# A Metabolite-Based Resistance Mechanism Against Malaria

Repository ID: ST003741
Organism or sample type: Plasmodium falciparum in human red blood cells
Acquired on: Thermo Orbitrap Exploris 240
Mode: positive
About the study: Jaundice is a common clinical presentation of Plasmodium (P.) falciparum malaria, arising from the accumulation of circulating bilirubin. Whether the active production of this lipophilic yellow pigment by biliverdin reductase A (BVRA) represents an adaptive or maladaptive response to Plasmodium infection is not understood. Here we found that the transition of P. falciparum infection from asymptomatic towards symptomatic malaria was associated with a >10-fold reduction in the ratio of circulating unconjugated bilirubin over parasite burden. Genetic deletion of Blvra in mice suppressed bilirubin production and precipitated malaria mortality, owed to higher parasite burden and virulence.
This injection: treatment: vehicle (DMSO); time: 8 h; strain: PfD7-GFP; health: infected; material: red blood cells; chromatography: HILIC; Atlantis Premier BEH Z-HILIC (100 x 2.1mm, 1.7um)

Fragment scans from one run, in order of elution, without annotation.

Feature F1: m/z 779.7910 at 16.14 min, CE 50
465.533 95
603.060 100

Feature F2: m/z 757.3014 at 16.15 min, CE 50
426.234 35
441.192 39
467.190 54
524.245 40
553.314 62
564.292 31
637.326 43
654.361 100
655.357 54
656.359 41
671.365 36
749.446 52

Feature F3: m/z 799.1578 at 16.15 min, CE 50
467.188 58
475.041 42
486.294 48
553.312 48
654.355 88
655.365 58
725.373 52
767.444 100
782.750 54

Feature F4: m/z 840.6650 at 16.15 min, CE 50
453.214 25
467.189 42
521.276 21
553.309 50
554.290 20
607.342 30
610.327 27
612.374 29
621.350 24
637.329 31
654.359 75
655.358 34
656.370 30
724.366 26
749.450 60
767.437 100
768.451 29
772.425 58
772.935 28
775.430 33
813.410 28
820.474 33

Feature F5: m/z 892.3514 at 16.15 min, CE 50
491.275 69
497.214 78
767.435 100

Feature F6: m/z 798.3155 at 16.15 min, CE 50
654.364 100

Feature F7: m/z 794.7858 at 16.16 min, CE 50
110.072 100
164.190 37
543.480 40
551.825 43
736.560 37

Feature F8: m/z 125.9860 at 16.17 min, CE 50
47.921 81
71.894 78
84.960 100

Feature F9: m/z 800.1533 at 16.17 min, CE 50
623.339 82
636.836 91
654.360 100
681.821 82
747.015 74

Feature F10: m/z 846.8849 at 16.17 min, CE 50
673.415 100
681.874 93

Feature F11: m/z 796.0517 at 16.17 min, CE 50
463.678 84
536.308 82
672.141 90
796.059 100

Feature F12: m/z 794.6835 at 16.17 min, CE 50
790.060 100

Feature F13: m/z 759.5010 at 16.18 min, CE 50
563.295 89
564.405 100
718.382 93

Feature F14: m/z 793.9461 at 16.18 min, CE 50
84.081 83
86.097 51
110.071 100
120.081 86
305.273 50
725.755 67

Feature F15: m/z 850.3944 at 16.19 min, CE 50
654.357 100
767.444 71
768.488 68

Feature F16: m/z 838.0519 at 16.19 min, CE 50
110.071 100
120.081 47
136.076 37
152.180 27
159.090 26
671.726 31

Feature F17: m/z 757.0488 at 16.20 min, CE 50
538.226 39
553.309 63
620.854 61
654.361 100

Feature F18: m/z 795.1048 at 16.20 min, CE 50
110.071 100
133.176 49
163.078 44
439.469 61

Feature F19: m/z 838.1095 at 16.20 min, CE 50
103.991 25
110.071 100
120.080 37
129.103 28
177.938 24

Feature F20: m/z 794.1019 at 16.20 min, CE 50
84.081 97
110.072 100
129.102 78
286.075 59

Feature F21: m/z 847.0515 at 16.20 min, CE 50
472.811 100
500.260 87

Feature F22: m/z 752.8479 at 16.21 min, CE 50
84.081 63
86.096 56
110.071 100
325.322 51

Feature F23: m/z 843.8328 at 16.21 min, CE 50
553.318 43
566.310 41
654.357 100
655.360 53
726.377 45
749.442 42
767.446 77
772.426 43
806.431 44
840.438 41

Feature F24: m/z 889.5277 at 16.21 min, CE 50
698.384 100

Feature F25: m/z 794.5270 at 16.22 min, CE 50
84.081 37
86.096 38
110.071 100
118.109 32
120.081 51
134.177 37

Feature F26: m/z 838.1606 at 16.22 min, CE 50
88.522 35
110.072 100
122.587 42
129.102 38
142.384 36
211.054 41
228.418 45

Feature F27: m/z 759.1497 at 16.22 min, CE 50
438.946 100
481.497 90
561.119 98
613.360 96

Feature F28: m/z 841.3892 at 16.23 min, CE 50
445.211 22
466.280 23
467.182 43
484.288 20
497.219 26
524.248 30
538.227 32
546.256 20
553.310 40
621.345 25
637.331 27
654.358 100
655.361 37
656.366 31
693.390 30
749.444 38
767.443 83
768.448 48
772.428 39
772.927 36
773.428 25
820.484 36

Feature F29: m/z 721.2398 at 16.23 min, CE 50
407.133 100

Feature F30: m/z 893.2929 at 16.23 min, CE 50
412.221 31
441.195 35
553.309 28
654.358 100
670.362 32
706.401 29
767.445 94
820.502 38
829.461 33
841.455 31
851.479 37
891.247 43

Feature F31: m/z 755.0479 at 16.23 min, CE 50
83.215 89
87.645 83
96.739 100
104.802 92
228.427 91

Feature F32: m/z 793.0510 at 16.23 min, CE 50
84.081 100
109.696 84
262.957 84

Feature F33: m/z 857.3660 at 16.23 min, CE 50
481.581 68
853.174 100

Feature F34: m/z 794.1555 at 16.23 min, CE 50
84.081 69
110.072 100
129.103 51
221.872 45
352.800 47

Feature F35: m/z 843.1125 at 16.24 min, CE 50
524.263 40
612.374 42
654.352 43
655.367 36
748.415 45
767.441 100
821.996 44

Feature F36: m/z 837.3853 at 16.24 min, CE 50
110.072 100
120.081 24
129.102 50
663.019 22

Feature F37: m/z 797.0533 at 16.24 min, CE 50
466.281 25
467.189 40
524.246 26
538.225 37
553.308 46
554.298 22
569.300 20
607.359 19
621.340 17
637.333 24
653.347 18
654.357 89
655.362 37
662.345 19
708.353 25
726.398 22
749.432 24
767.442 100
768.447 23
772.423 25
772.930 25
777.427 18

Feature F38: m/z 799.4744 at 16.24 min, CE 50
423.599 44
467.188 79
497.211 59
532.292 61
654.365 100
749.436 74
767.441 72
795.404 65

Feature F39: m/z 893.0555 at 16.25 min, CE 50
459.941 34
518.679 35
553.312 58
654.358 100
715.359 42
749.436 44
767.449 74
824.448 41

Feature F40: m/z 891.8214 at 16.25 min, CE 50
654.360 69
767.451 72
789.427 100
795.435 83
839.453 78
877.454 71

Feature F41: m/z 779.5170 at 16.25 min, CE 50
779.761 100
790.488 63
1377.092 58
2212.237 73
4901.749 86

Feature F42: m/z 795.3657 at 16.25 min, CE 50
84.081 42
110.071 100
129.103 48
207.970 37
272.127 34

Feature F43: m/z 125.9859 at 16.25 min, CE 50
45.243 59
78.361 58
84.960 85
86.234 47
108.045 100
112.174 57

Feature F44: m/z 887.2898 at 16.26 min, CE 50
110.071 100
120.081 32
129.102 26

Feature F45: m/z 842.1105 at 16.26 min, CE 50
400.159 35
417.141 24
466.277 30
467.190 40
524.243 23
538.225 30
553.312 40
607.358 23
637.337 28
638.342 23
654.365 100
655.361 41
656.373 23
720.393 24
726.391 36
729.399 29
767.445 90
768.447 59
772.918 32
795.417 25
813.424 36
820.477 43

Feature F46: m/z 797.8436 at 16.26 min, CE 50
654.359 100
672.351 55
749.443 95
750.435 56
767.440 76

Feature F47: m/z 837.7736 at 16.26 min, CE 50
110.072 100
129.103 50
246.043 24
701.580 26

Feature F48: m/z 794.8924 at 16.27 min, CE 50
84.080 48
110.071 100
129.102 50
164.943 49

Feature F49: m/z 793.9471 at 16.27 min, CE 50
110.072 100
129.103 34
149.882 37
272.149 31
476.688 37
536.052 37
606.780 32

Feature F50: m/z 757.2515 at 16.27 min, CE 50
421.984 34
510.533 34
553.305 34
654.357 100
693.372 57
752.750 49

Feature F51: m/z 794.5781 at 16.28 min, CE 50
84.081 49
110.071 100
120.082 42
129.102 65
134.059 43

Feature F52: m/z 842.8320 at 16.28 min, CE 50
471.250 71
767.441 100
825.486 82

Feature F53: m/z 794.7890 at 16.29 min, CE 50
84.081 67
110.071 100
116.112 39
120.081 68
138.891 33
451.277 33
594.354 37

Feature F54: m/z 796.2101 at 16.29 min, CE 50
796.378 100
978.344 51

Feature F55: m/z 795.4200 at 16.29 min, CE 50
84.081 97
110.071 100
121.085 55
129.102 60
129.972 49
196.205 49
241.043 63
564.937 55

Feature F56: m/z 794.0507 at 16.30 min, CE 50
84.081 100
110.072 75
120.081 47
229.062 42

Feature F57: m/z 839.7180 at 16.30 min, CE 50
102.011 15
110.071 100
120.081 31
129.102 36

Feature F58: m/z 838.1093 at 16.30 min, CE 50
110.071 100
120.082 50
129.102 56
169.840 32
174.054 34

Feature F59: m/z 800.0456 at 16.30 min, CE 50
520.800 72
654.364 100
780.990 70

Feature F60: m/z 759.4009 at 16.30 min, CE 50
636.849 80
654.359 100
